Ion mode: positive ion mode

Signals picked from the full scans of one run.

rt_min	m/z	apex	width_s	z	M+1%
14.15	531.387	9.1e0	7	-	-
14.15	271.591	5.1e0	4	-	-
14.16	117.963	1.1e1	8	-	-
14.16	144.991	8.1e0	3	-	-
14.17	539.199	3.6e1	6	-	-
14.17	270.099	3.0e1	5	-	-
14.17	541.191	1.6e1	6	-	-
14.17	290.614	1.3e1	9	-	-
14.17	128.958	6.5e0	4	-	-
14.17	540.195	1.4e1	4	-	-
14.18	188.979	5.1e0	6	-	-
14.19	195.996	6.1e0	3	-	-
14.19	640.155	5.1e0	4	-	-
14.19	568.597	5.1e0	5	-	-
14.21	466.258	3.5e1	4	-	-
14.21	537.210	1.6e1	6	-	-
14.21	244.889	1.5e1	4	-	-
14.21	466.435	9.1e0	7	-	-
14.21	707.499	8.1e0	5	-	-
14.22	570.478	1.9e1	5	-	-
14.23	302.987	9.1e0	5	-	-
14.23	140.958	7.1e0	4	-	-
14.23	111.971	4.1e0	5	-	-
14.23	270.102	3.8e1	6	-	-
14.23	448.266	3.3e1	5	-	-
14.23	113.968	1.4e1	4	-	-
14.23	271.091	1.4e1	4	-	-
14.23	524.527	4.1e0	4	-	-
14.23	103.959	3.0e0	4	-	-
14.24	128.954	5.1e0	5	-	-
14.25	115.967	2.8e1	44	-	-
14.25	144.983	1.8e1	7	-	-
14.25	578.190	9.1e0	5	-	-
14.26	448.257	3.2e1	14	-	-
14.26	165.997	1.8e1	4	-	-
14.26	313.271	1.3e1	4	-	-
14.27	156.989	1.4e1	5	-	-
14.29	466.270	3.2e1	7	-	-
14.29	223.995	2.9e1	7	-	-
14.29	125.975	1.2e1	4	-	-
14.29	271.101	2.1e1	4	-	-
14.29	113.968	1.9e1	6	-	-
14.29	153.969	9.1e0	4	-	-
14.29	124.961	6.3e0	2	-	-
14.29	604.593	4.1e0	7	-	-
14.30	538.532	8.1e0	4	-	-
14.30	580.228	4.1e0	5	-	-
14.31	114.012	8.1e0	3	-	-
14.31	244.883	7.5e0	4	-	-
14.31	256.915	7.1e0	3	-	-
14.33	100.012	2.2e1	29	-	-
14.33	154.959	6.1e0	4	-	-
14.34	112.518	3.6e1	30	-	-
14.34	377.330	8.1e0	5	-	-
14.34	554.576	4.1e0	3	-	-
14.35	311.264	3.8e1	5	-	-
14.35	284.911	2.6e1	5	-	-
14.35	145.957	2.3e1	4	-	-
14.35	541.203	2.2e1	4	-	-
14.35	165.988	1.6e1	7	-	-
14.35	159.969	7.1e0	3	-	-
14.36	494.475	1.0e1	3	-	-
14.37	100.960	6.3e0	4	-	-
14.38	531.391	9.1e0	5	-	-
14.38	577.559	6.5e0	5	-	-
14.39	223.991	2.9e1	7	-	-
14.39	102.131	1.1e1	3	-	-
14.39	101.013	1.0e1	3	-	-
14.39	478.442	9.1e0	5	-	-
14.39	588.500	7.1e0	3	-	-
14.39	540.443	7.1e0	7	-	-
14.39	662.652	5.1e0	4	-	-
14.40	313.281	3.8e1	5	-	-
14.40	101.070	2.0e1	4	-	-
14.40	338.342	1.0e1	3	-	-
14.40	103.956	7.1e0	5	-	-
14.41	186.983	3.6e1	6	-	-
14.41	145.961	2.9e1	7	-	-
14.41	291.895	1.0e1	4	-	-
14.41	161.976	7.1e0	4	-	-
14.41	590.563	8.1e0	5	-	-
14.42	112.083	4.1e0	5	-	-
14.43	578.575	6.1e0	6	-	-
14.44	282.229	4.1e0	5	-	-
14.45	245.888	2.7e1	6	-	-
14.45	483.283	1.3e1	3	-	-
14.46	466.278	2.9e1	6	-	-
14.46	137.969	1.0e1	9	-	-
14.46	290.608	9.5e0	5	-	-
14.47	186.987	3.1e1	3	-	-
14.47	101.512	9.0e0	4	-	-
14.47	632.614	6.6e0	5	-	-
14.47	101.974	4.1e0	5	-	-
14.47	760.591	3.0e0	4	-	-
14.47	128.947	1.0e1	3	-	-
14.48	223.990	3.3e1	3	-	-
14.48	448.257	2.6e1	3	-	-
14.49	543.192	1.1e1	4	-	-
14.50	537.221	1.0e1	3	-	-
14.50	163.986	6.1e0	6	-	-
14.51	290.615	1.2e1	5	-	-
14.51	367.196	1.0e1	7	-	-
14.51	195.990	3.0e0	5	-	-
14.52	241.888	2.5e1	12	-	-
14.52	165.990	2.0e1	10	-	-
14.52	592.585	1.0e1	3	-	-
14.52	102.511	6.5e0	6	-	-
14.52	658.490	6.1e0	3	-	-
14.52	102.090	4.1e0	5	-	-
14.53	256.918	1.7e1	5	-	-
14.53	617.584	4.1e0	4	-	-
14.53	505.256	2.7e1	7	-	-
14.53	142.990	2.2e1	5	-	-
14.53	144.990	1.8e1	4	-	-
14.55	539.190	3.9e1	5	-	-
14.55	142.993	2.5e1	11	-	-
14.55	149.030	8.1e0	4	-	-
14.55	482.474	8.1e0	6	-	-
14.56	270.098	2.3e1	3	-	-
14.56	271.096	1.7e1	7	-	-
14.58	256.262	2.7e1	3	-	-
14.58	114.017	1.6e1	5	-	-
14.58	246.884	7.1e0	4	-	-
14.58	156.996	9.1e0	4	-	-
14.59	468.483	8.1e0	4	-	-
14.60	541.199	3.1e1	12	-	-
14.60	145.957	2.4e1	5	-	-
14.60	565.547	1.0e1	3	-	-
14.60	664.674	7.1e0	5	-	-
14.61	117.966	1.3e1	5	-	-
14.61	449.280	1.0e1	4	-	-
14.62	161.977	6.7e0	7	-	-
14.62	582.606	5.1e0	3	-	-
14.63	483.262	9.1e0	5	-	-
14.63	494.486	9.1e0	5	-	-
14.63	481.465	7.1e0	3	-	-
14.64	141.987	3.9e1	5	-	-
14.64	241.887	2.2e1	4	-	-
14.64	207.027	5.1e0	5	-	-
14.64	286.913	1.6e1	6	-	-
14.64	506.468	1.1e1	5	-	-
14.64	313.915	1.0e1	2	-	-
14.65	112.090	4.8e0	6	-	-
14.65	112.961	4.1e0	5	-	-
14.67	165.990	1.4e1	6	-	-
14.67	504.465	7.1e0	6	-	-
14.67	153.962	3.0e0	5	-	-
14.67	272.884	3.0e0	6	-	-
14.68	186.982	3.6e1	13	-	-
14.68	145.961	3.3e1	8	-	-
14.68	141.955	1.4e1	5	-	-
14.68	146.988	1.1e1	6	-	-
14.68	520.485	1.0e1	7	-	-
14.68	564.544	9.1e0	6	-	-
14.68	338.354	9.1e0	5	-	-
14.68	621.631	4.1e0	5	-	-
14.69	186.984	3.2e1	4	-	-
14.69	137.963	8.2e0	5	-	-
14.69	388.138	7.1e0	5	-	-
14.70	467.285	1.6e1	5	-	-
14.70	485.287	1.0e1	5	-	-
14.70	534.495	9.1e0	4	-	-
14.70	101.074	2.5e1	4	-	-
14.70	542.200	1.0e1	5	-	-
14.70	536.186	8.1e0	5	-	-
14.70	443.330	7.1e0	4	-	-
14.71	313.907	1.2e1	4	-	-
14.71	592.593	1.1e1	4	-	-
14.71	492.466	1.1e1	6	-	-
14.71	602.552	7.1e0	9	-	-
14.72	506.476	1.4e1	3	-	-
14.72	291.615	7.1e0	8	-	-
14.73	311.258	3.3e1	4	-	-
14.73	548.511	7.8e0	4	-	-
14.74	140.997	3.8e1	5	-	-
14.74	311.265	2.9e1	5	-	-
14.74	125.975	1.0e1	7	-	-
14.74	591.586	6.1e0	5	-	-
14.75	639.150	1.6e1	3	-	-
14.75	338.351	1.1e1	2	-	-
14.75	154.968	8.1e0	4	-	-
14.76	494.485	1.1e1	4	-	-
14.76	509.490	9.1e0	6	-	-
14.76	690.696	6.1e0	5	-	-
14.76	578.566	1.2e1	4	-	-
14.76	494.470	1.0e1	6	-	-
14.77	562.536	1.0e1	3	-	-
14.78	480.457	1.5e1	6	-	-
14.78	658.504	7.1e0	3	-	-
14.78	490.450	4.1e0	5	-	-
14.79	270.098	2.6e1	4	-	-
14.79	632.628	7.1e0	5	-	-
14.79	169.974	3.0e0	3	-	-
14.80	102.135	1.1e1	3	-	-
14.80	604.595	1.0e1	4	-	-
14.80	586.508	3.0e0	4	-	-
14.81	552.548	1.4e1	5	-	-
14.81	467.274	1.3e1	3	-	-
14.81	518.479	1.0e1	5	-	-
14.82	245.885	3.3e1	5	-	-
14.82	637.323	2.1e1	5	-	-
14.82	137.972	1.0e1	9	-	-
14.82	584.485	6.1e0	4	-	-
14.82	112.401	3.0e0	4	-	-
14.82	284.917	3.6e1	3	-	-
14.82	145.960	3.2e1	3	-	-
14.82	588.575	1.1e1	3	-	-
14.82	102.087	7.2e0	5	-	-
14.83	522.505	1.3e1	4	-	-
14.84	466.268	2.0e1	3	-	-
14.84	594.608	1.8e1	4	-	-
14.84	271.094	1.1e1	4	-	-
14.85	113.965	1.7e1	5	-	-
14.85	100.961	8.1e0	4	-	-
14.85	525.530	7.1e0	8	-	-
14.85	660.650	6.1e0	4	-	-
14.85	619.443	3.0e0	3	-	-
14.86	282.281	3.4e1	5	-	-
14.86	102.130	1.3e1	7	-	-
14.86	536.528	1.1e1	5	-	-
14.86	624.657	1.0e1	4	-	-
14.86	630.587	9.1e0	4	-	-
14.86	544.483	5.1e0	6	-	-
14.87	286.905	2.4e1	5	-	-
14.87	113.517	1.1e1	5	-	-
14.87	927.268	6.1e0	2	-	-
14.88	241.891	2.5e1	6	-	-
14.88	131.530	4.1e0	3	-	-
14.88	140.469	3.8e0	7	-	-
14.88	156.988	1.2e1	7	-	-
14.88	508.489	1.0e1	5	-	-
14.88	109.517	9.1e0	3	-	-
14.88	433.261	5.1e0	4	-	-
14.89	313.273	3.7e1	11	-	-
14.89	507.268	1.7e1	4	-	-
14.89	606.611	1.4e1	6	-	-
14.89	163.995	5.1e0	5	-	-
14.89	664.556	4.1e0	3	-	-
14.89	624.165	3.0e0	3	-	-
14.90	535.508	1.0e1	3	-	-
14.90	537.525	6.1e0	5	-	-
14.90	644.628	5.1e0	4	-	-
14.91	147.931	5.1e0	4	-	-
14.93	156.996	1.4e1	5	-	-
14.93	480.465	1.2e1	4	-	-
14.93	532.481	1.1e1	6	-	-
14.93	290.619	6.1e0	5	-	-
14.93	537.209	6.1e0	5	-	-
14.94	505.259	3.3e1	3	-	-
14.94	246.885	1.2e1	11	-	-
14.94	146.987	9.0e0	7	-	-
14.94	552.504	7.1e0	3	-	-
14.94	522.515	1.7e1	6	-	-
14.94	185.991	1.1e1	5	-	-
14.94	632.592	1.0e1	3	-	-
14.95	608.621	1.8e1	8	-	-
14.95	508.479	1.7e1	4	-	-
14.95	183.968	1.3e1	5	-	-
14.95	125.968	9.1e0	8	-	-
14.95	147.959	8.1e0	4	-	-
14.96	241.890	3.7e1	9	-	-
14.96	512.531	1.4e1	4	-	-
14.96	496.486	1.4e1	6	-	-
14.97	561.545	1.1e1	5	-	-
14.98	580.578	1.7e1	4	-	-
14.98	113.972	1.6e1	3	-	-
14.98	103.964	1.2e1	4	-	-
14.98	167.990	1.1e1	7	-	-
14.98	102.507	8.1e0	7	-	-
14.99	113.520	1.1e1	3	-	-
14.99	588.552	9.1e0	3	-	-
14.99	605.592	9.1e0	7	-	-
15.00	453.792	2.7e1	6	-	-
15.00	524.524	1.7e1	4	-	-
15.00	183.965	1.6e1	6	-	-
15.00	618.603	1.2e1	6	-	-
15.00	110.020	3.1e1	14	-	-
15.00	544.496	1.0e1	3	-	-
15.00	111.915	7.1e0	7	-	-
15.01	624.655	1.5e1	2	-	-
15.01	604.581	1.4e1	5	-	-
15.01	607.610	9.1e0	4	-	-
15.01	163.994	7.1e0	4	-	-
15.02	642.615	8.1e0	5	-	-
15.02	311.258	7.1e0	6	-	-
15.03	338.348	2.3e1	3	-	-
15.03	541.200	1.7e1	4	-	-
15.03	102.127	1.5e1	8	-	-
15.03	635.646	8.1e0	5	-	-
15.04	178.991	1.2e1	5	-	-
15.04	498.507	7.4e0	5	-	-
15.05	138.981	2.9e1	10	-	-
15.05	620.622	1.4e1	6	-	-
15.05	149.029	1.2e1	6	-	-
15.05	182.201	1.1e1	3	-	-
15.05	486.489	8.1e0	6	-	-
15.05	110.521	7.1e0	8	-	-
15.05	485.303	6.4e0	4	-	-
15.05	111.740	5.7e0	4	-	-
15.05	449.252	5.1e0	3	-	-
15.06	156.996	1.9e1	7	-	-
15.06	124.971	1.0e1	4	-	-
15.06	715.186	7.7e0	4	-	-
15.06	188.978	1.2e1	3	-	-
15.06	504.456	8.1e0	7	-	-
15.07	536.524	2.6e1	4	-	-
15.07	494.482	1.5e1	4	-	-
15.07	302.895	1.3e1	4	-	-
15.08	156.992	2.1e1	8	-	-
15.08	506.476	1.9e1	5	-	-
15.08	102.507	1.3e1	3	-	-
15.08	101.967	8.4e0	4	-	-
15.09	453.796	3.0e1	6	-	-
15.09	508.501	2.0e1	6	-	-
15.09	149.027	1.2e1	4	-	-
15.09	478.437	8.1e0	5	-	-
15.09	314.910	8.1e0	4	-	-
15.10	520.497	2.4e1	3	-	-
15.10	507.279	2.2e1	4	-	-
15.10	167.992	2.0e1	6	-	-
15.10	282.273	8.0e0	5	-	-
15.11	113.966	2.2e1	11	-	-
15.11	117.962	2.2e1	14	-	-
15.11	548.519	1.9e1	6	-	-
15.11	574.540	1.5e1	5	-	-
15.11	354.933	9.1e0	3	-	-
15.11	583.602	7.1e0	5	-	-
15.12	101.070	3.8e1	6	-	-
15.12	534.501	2.2e1	4	-	-
15.12	484.495	1.5e1	4	-	-
15.12	512.512	1.4e1	5	-	-
15.12	589.546	1.0e1	4	-	-
15.12	195.999	6.1e0	3	-	-
15.12	101.011	3.7e1	36	-	-
15.12	631.609	1.0e1	6	-	-
15.12	664.669	9.1e0	4	-	-
15.14	256.919	3.1e1	5	-	-
15.15	102.129	1.6e1	6	-	-
15.15	102.510	1.0e1	8	-	-
15.15	240.898	9.1e0	4	-	-
15.16	286.908	2.5e1	6	-	-
15.16	552.560	2.2e1	6	-	-
15.16	554.563	1.5e1	3	-	-
15.16	535.531	1.4e1	4	-	-
15.16	158.998	8.4e0	5	-	-
15.16	112.273	5.9e0	6	-	-
15.17	114.016	3.0e1	33	-	-
15.17	538.540	2.8e1	8	-	-
15.17	577.532	1.6e1	6	-	-
15.17	605.598	1.3e1	5	-	-
15.17	242.884	8.1e0	5	-	-
15.17	507.275	2.6e1	3	-	-
15.17	496.494	2.5e1	10	-	-
15.17	109.519	1.1e1	5	-	-
15.17	478.445	7.3e0	4	-	-
15.17	174.971	7.1e0	6	-	-
15.17	128.952	5.1e0	5	-	-
15.18	244.889	2.8e1	8	-	-
15.18	564.553	2.1e1	10	-	-
15.18	183.965	2.0e1	6	-	-
15.18	240.891	1.4e1	4	-	-
15.19	715.215	1.0e1	5	-	-
15.19	188.981	1.0e1	3	-	-
15.20	606.603	2.3e1	4	-	-
15.20	521.478	7.1e0	4	-	-
15.21	536.537	2.4e1	6	-	-
15.21	590.569	1.8e1	8	-	-
15.21	617.581	9.1e0	7	-	-
15.22	568.575	1.8e1	7	-	-
15.22	622.621	1.7e1	4	-	-
15.22	671.658	9.1e0	4	-	-
15.22	481.445	7.7e0	5	-	-
15.23	142.991	3.9e1	13	-	-
15.23	526.531	2.1e1	4	-	-
15.23	100.959	2.2e1	4	-	-
15.23	506.471	1.5e1	8	-	-
15.23	149.024	9.1e0	3	-	-
15.23	583.599	8.1e0	4	-	-
15.24	138.980	3.4e1	22	-	-
15.24	137.966	1.4e1	3	-	-
15.24	339.345	1.0e1	3	-	-
15.25	313.917	2.8e1	6	-	-
15.25	636.653	2.2e1	5	-	-
15.25	117.965	2.1e1	5	-	-
15.25	648.649	1.8e1	5	-	-
15.25	556.570	1.2e1	4	-	-
15.25	674.668	1.0e1	2	-	-
15.26	540.551	2.3e1	6	-	-
15.26	522.499	2.1e1	5	-	-
15.26	126.963	1.0e1	3	-	-
15.27	550.539	3.5e1	5	1	51
15.27	680.667	9.1e0	5	-	-
15.27	626.672	8.1e0	2	-	-
15.28	146.982	2.5e1	9	-	-
15.28	125.974	1.2e1	10	-	-
15.28	660.637	1.2e1	3	-	-
15.29	593.279	4.0e1	4	1	43
15.29	313.281	3.2e1	4	-	-
15.29	507.270	2.7e1	4	-	-
15.29	286.915	2.7e1	12	-	-
